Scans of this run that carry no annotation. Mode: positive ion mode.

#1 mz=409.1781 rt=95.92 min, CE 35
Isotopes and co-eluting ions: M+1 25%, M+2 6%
strong (>30%): 390.342 391.337
medium (5-30%): 158.163 208.999 253.072 294.855 335.365 347.355 348.954 362.834

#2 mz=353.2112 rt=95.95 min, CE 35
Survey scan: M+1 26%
strong (>30%): 203.103 253.116 255.117 269.131 335.270
medium (5-30%): 149.060 163.072 191.075 271.252 297.092

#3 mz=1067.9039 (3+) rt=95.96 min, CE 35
strong (>30%): 954.849 982.677 1017.123 1127.806 1202.464 1332.071 1333.274 1531.540
medium (5-30%): 934.388 999.876

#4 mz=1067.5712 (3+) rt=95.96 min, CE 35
strong (>30%): 400.140 934.505 1000.341 1001.411 1007.487 1018.438 1211.949 1324.712 1332.226 1355.985

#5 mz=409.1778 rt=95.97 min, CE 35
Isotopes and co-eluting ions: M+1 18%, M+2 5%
strong (>30%): 390.403 391.288
medium (5-30%): 181.056 207.075 296.204 319.133 325.401 333.129 351.100 363.208

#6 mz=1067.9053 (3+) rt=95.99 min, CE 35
strong (>30%): 1000.136 1000.996 1016.638 1018.199 1201.234 1212.180 1221.054 1384.342 1462.571 1530.653

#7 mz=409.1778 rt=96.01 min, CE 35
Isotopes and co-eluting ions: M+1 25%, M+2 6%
strong (>30%): 390.403 391.418
medium (5-30%): 210.260 221.084 307.061 336.255 349.305 351.140 380.413 392.360

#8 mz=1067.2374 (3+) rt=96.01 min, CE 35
strong (>30%): 308.244 672.100 703.350 944.482 1008.252 1015.334 1069.125 1332.133
medium (5-30%): 885.428 1092.301

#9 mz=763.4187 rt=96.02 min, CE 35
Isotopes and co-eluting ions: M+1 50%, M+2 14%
strong (>30%): 283.196 445.263 447.253 483.294 519.554 574.289 629.648 703.218 727.233 745.533

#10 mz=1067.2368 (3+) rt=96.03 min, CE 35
strong (>30%): 537.199 691.252 756.593 852.423 934.476 962.749 1047.069 1380.062 1778.516
medium (5-30%): 468.270

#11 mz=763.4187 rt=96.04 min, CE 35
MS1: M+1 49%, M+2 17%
strong (>30%): 226.784 435.001 483.338 577.603 583.365 665.649 691.213 703.581 744.515 745.244

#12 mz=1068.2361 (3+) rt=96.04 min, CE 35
strong (>30%): 496.302 934.046 1000.944 1016.889 1200.253 1201.197 1221.375 1256.784 1333.782 1462.938

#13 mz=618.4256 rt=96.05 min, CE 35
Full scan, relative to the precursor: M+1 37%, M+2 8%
strong (>30%): 233.005 582.528 599.882 600.502
medium (5-30%): 221.131 223.043 225.106 237.039 383.289 490.273

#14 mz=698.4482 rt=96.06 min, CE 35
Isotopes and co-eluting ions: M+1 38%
strong (>30%): 501.457 645.310
medium (5-30%): 599.603 600.672 663.531
weak (<5%): 483.392 627.497 662.623 680.674

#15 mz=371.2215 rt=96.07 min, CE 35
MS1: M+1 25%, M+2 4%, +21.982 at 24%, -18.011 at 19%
strong (>30%): 353.230
medium (5-30%): 149.151 165.124 191.089 203.149 205.200 253.121 255.199 271.162 335.350

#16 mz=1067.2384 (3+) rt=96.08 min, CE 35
strong (>30%): 467.949 531.530 639.432 807.665 862.483 933.911 1033.316 1083.409 1127.660 1200.436

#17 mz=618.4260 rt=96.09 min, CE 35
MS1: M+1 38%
strong (>30%): 582.339 600.447
medium (5-30%): 221.211 233.177 255.239 285.238 383.280 414.147 490.310 599.807

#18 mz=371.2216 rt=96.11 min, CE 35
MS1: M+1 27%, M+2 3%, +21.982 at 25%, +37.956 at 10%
strong (>30%): 353.234
medium (5-30%): 149.050 151.097 165.085 191.175 203.158 253.222 255.194 269.227 271.258

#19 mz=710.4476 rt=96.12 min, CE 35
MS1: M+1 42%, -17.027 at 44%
strong (>30%): 548.461 569.568 597.426 664.401 692.315
medium (5-30%): 293.202 457.048 526.417 595.552 693.330

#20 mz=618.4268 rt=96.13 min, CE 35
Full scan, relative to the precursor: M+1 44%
strong (>30%): 582.346 600.461
medium (5-30%): 207.102 221.114 233.197 255.236 383.163 414.342 432.306 599.791

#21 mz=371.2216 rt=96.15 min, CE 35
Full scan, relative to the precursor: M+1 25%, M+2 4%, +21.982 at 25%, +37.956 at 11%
strong (>30%): 165.190 353.388 355.104
medium (5-30%): 205.120 231.185 255.179 269.072 297.258 342.960 352.679

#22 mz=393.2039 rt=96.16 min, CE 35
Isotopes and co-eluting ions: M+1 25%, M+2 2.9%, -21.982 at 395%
strong (>30%): 375.178 378.264
medium (5-30%): 203.087 226.128 365.324
weak (<5%): 190.128 360.258

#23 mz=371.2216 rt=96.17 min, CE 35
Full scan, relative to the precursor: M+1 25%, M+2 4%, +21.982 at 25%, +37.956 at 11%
strong (>30%): 354.415
medium (5-30%): 117.841 150.966 204.158 256.104 272.146 289.258 336.214 353.797 356.407

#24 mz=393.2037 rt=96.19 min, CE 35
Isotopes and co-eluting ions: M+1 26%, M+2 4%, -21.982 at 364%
strong (>30%): 375.185 378.280
medium (5-30%): 203.136 226.171 365.216
weak (<5%): 190.077 295.164 335.230 360.268

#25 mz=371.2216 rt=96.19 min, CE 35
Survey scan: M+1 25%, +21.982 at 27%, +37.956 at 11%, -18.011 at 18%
strong (>30%): 354.353
medium (5-30%): 164.979 297.352 341.262 356.269
weak (<5%): 170.913 206.142 255.238 270.056 336.413

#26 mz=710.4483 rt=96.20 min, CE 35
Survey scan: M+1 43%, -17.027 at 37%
strong (>30%): 227.174 487.673 568.851 569.462 580.196 597.454 603.931 664.597 692.024 692.709

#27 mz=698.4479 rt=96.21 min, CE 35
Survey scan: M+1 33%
strong (>30%): 501.462 645.348
medium (5-30%): 483.360 519.479 599.530 600.585 663.198 679.542
weak (<5%): 609.412 680.318

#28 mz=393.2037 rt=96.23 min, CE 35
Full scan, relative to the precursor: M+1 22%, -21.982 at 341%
strong (>30%): 375.290 378.205
medium (5-30%): 203.129 335.261 365.267
weak (<5%): 191.032 226.206 295.237 309.353 331.251

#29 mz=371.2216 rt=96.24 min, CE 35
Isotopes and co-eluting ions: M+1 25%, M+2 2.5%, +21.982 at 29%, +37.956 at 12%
strong (>30%): 354.358
medium (5-30%): 259.326 271.285 272.169 283.356 296.313 312.057 329.252 355.297 362.855

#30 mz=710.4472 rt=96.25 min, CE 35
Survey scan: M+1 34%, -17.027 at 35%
strong (>30%): 223.006 389.250 429.667 520.551 569.612 664.488 665.375 674.903 692.091 693.200

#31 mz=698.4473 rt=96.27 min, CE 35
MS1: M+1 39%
strong (>30%): 501.389 645.387
medium (5-30%): 307.190 483.590 519.455 599.475 600.678 663.214
weak (<5%): 627.344 679.539

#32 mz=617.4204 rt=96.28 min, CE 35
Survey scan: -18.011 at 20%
strong (>30%): 599.524
medium (5-30%): 221.157 287.263 311.165 391.172 431.260 499.416 525.443 559.719 581.477

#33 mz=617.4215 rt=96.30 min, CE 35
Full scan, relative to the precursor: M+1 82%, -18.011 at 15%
strong (>30%): 599.396
medium (5-30%): 235.094 355.331 377.306 427.493 431.416 523.651 541.524 559.447 581.306

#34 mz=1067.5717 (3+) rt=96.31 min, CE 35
strong (>30%): 411.198 873.039 933.509 934.981 990.734 1199.552 1220.516 1221.892 1356.510 1462.182

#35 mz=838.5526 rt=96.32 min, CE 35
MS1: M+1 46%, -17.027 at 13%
strong (>30%): 313.272 337.333 541.444 565.367 575.461
medium (5-30%): 331.079 540.809 577.656 803.599 821.513

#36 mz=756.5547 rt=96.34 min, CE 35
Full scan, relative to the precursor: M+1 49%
strong (>30%): 227.249 478.502 497.104 500.359 501.176 502.343 669.424 698.369 739.576 740.540

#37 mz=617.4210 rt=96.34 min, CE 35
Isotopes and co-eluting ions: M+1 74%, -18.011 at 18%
strong (>30%): 599.391
medium (5-30%): 181.065 225.106 311.148 391.338 431.369 523.445 525.522 559.503 581.626

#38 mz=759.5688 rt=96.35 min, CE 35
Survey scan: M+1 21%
strong (>30%): 281.287 313.318 347.286 469.288 492.754 503.145 509.719 587.707 668.988 741.929

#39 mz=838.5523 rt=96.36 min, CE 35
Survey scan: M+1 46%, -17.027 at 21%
strong (>30%): 313.248 337.401 541.333 565.233 575.535 803.430
medium (5-30%): 331.246 467.014 539.299 576.717

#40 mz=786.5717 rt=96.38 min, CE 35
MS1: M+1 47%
strong (>30%): 645.524
medium (5-30%): 389.361 489.352
weak (<5%): 575.427

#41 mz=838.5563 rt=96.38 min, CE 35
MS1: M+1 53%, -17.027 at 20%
strong (>30%): 313.324 337.195 541.315 565.274 575.473
medium (5-30%): 263.216 539.339 593.141 803.638 820.910

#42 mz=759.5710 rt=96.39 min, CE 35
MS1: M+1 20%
strong (>30%): 727.419 741.562
medium (5-30%): 442.174 502.547 567.527 584.427 655.405 697.217 700.750 715.303

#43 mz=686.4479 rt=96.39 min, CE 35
strong (>30%): 489.473
medium (5-30%): 229.104 335.336 471.459 507.314 633.474
weak (<5%): 651.379 668.790 669.545

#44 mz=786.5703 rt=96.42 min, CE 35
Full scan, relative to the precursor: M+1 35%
strong (>30%): 645.654
medium (5-30%): 389.313 489.489 645.046

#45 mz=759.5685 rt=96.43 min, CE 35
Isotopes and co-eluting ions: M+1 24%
strong (>30%): 371.199 491.194 494.992 497.070 501.404 503.433 504.718 625.403 700.480 725.436

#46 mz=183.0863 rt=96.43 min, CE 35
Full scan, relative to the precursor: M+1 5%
strong (>30%): 147.018 164.980
medium (5-30%): 128.937
weak (<5%): 68.969 110.958 123.065 149.126

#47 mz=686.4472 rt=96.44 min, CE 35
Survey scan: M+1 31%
strong (>30%): 489.483
medium (5-30%): 335.386 397.484 507.368 633.354 651.280 668.696
weak (<5%): 650.668

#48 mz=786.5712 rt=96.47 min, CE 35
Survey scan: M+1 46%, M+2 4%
strong (>30%): 645.490
medium (5-30%): 389.337
weak (<5%): 489.500

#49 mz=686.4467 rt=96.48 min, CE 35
strong (>30%): 489.480 633.334
medium (5-30%): 229.153 471.388 507.272 651.296 667.445
weak (<5%): 433.529 653.642 668.597

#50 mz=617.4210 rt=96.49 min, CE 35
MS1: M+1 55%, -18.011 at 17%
strong (>30%): 600.459
medium (5-30%): 260.712 277.107 431.515 432.403 443.360 488.116 516.383 560.667 582.499

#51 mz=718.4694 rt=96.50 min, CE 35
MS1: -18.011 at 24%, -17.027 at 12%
strong (>30%): 583.425 584.382 700.528
medium (5-30%): 488.002 491.296 492.986 575.570 578.006 638.927 699.426

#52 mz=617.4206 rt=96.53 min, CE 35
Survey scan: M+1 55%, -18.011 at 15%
strong (>30%): 600.388
medium (5-30%): 213.107 222.157 223.203 252.026 432.499 525.531 526.491 560.519 582.463

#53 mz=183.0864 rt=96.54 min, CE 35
strong (>30%): 147.001 165.041
medium (5-30%): 128.999
weak (<5%): 68.957 122.985 149.051

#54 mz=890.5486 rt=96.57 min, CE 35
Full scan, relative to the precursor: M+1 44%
strong (>30%): 531.446 675.291 872.244
medium (5-30%): 553.466 657.039 693.345 751.495 756.505 832.603 855.030

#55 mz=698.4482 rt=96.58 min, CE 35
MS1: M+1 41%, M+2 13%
strong (>30%): 501.448 502.391 646.242 663.979 681.534
medium (5-30%): 356.768 520.496 600.626 611.543 680.537

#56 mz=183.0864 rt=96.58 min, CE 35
strong (>30%): 146.957 164.919
medium (5-30%): 129.007
weak (<5%): 68.900 123.067

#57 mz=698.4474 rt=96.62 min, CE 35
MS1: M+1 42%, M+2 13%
strong (>30%): 501.425
medium (5-30%): 483.504 519.448 599.482 600.584 645.439
weak (<5%): 409.233 427.432 663.539 680.432

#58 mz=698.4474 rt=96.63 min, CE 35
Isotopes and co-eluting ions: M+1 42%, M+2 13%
strong (>30%): 502.487 646.381
medium (5-30%): 501.455 520.537 600.548 601.615 645.200 663.662 664.477 681.459

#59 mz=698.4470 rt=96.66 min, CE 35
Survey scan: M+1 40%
strong (>30%): 501.495 645.302
medium (5-30%): 483.549 519.490 599.515 600.573 663.222
weak (<5%): 409.388 679.549 680.535

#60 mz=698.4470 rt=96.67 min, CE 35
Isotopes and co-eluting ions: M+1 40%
strong (>30%): 501.454 502.441 646.357
medium (5-30%): 497.483 535.349 600.460 601.516 639.383 664.258 681.688

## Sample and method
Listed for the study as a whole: Petroselinum crispum, blank sample
MS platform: LTQ-FT (Thermo Fisher Scientific)
Run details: tissue: shoot; treatment: greenhouse grown, 34S labeled; cultivar: Paramount; organism: Petroselinum crispum
Dataset: LC-MS analysis of parsley
Accession: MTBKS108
